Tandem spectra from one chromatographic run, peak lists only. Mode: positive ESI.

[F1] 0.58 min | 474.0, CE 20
(474.0,999)

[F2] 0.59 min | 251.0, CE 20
(197.0,355);(224.0,999);(242.0,714);(251.0,368)

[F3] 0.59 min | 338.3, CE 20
(338.3,999)

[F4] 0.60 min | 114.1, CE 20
(70.1,679);(114.1,999)

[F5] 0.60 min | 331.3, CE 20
(91.1,999)

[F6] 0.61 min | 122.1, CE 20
(122.1,999)

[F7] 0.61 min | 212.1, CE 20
(89.1,603);(212.1,999)

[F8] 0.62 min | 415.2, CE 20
(119.1,999)

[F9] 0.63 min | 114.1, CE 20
(70.1,972);(114.1,999)

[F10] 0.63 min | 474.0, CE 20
(474.0,999)

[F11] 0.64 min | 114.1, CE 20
(70.1,871);(114.1,999)

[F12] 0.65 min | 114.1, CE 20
(70.1,611);(114.1,999)

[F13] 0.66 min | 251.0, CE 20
(197.0,769);(224.0,999);(242.0,904);(251.0,522)

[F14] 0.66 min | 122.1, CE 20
(122.1,999)

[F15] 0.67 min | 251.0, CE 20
(197.0,976);(224.0,999);(242.0,976);(251.0,558)

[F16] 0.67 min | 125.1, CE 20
(125.1,999)

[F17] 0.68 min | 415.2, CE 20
(119.1,999)

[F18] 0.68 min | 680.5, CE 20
(607.4,197);(608.4,81);(663.5,999);(664.5,415);(665.5,102)

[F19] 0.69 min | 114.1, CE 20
(70.1,871);(114.1,999)

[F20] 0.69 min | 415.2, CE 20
(119.1,999);(135.1,281)

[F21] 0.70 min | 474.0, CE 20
(465.0,887);(474.0,999)

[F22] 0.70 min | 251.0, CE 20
(197.0,884);(224.0,999);(242.0,997);(251.0,646)

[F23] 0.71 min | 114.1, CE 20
(70.1,999)

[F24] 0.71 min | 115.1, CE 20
(70.1,646);(72.1,999)

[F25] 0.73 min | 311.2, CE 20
(91.1,999);(149.0,309);(311.2,429)

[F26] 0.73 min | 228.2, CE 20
(67.1,817);(95.1,999);(109.1,627)

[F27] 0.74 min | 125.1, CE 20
(84.0,724);(125.1,999)

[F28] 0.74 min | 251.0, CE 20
(197.0,550);(224.0,999);(242.0,732);(251.0,550)

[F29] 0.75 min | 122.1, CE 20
(122.1,999)

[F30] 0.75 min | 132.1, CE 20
(86.1,999);(89.1,402)

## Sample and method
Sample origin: Homo sapiens
Instrument: Bruker Impact II QqTOF
Study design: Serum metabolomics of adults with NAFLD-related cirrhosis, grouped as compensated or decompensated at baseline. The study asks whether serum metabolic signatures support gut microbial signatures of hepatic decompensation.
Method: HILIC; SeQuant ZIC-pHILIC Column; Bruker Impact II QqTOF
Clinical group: compensated NAFLD-related cirrhosis
Material: serum
This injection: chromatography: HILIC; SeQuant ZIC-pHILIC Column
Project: Cirrhosis-related metabolomics study
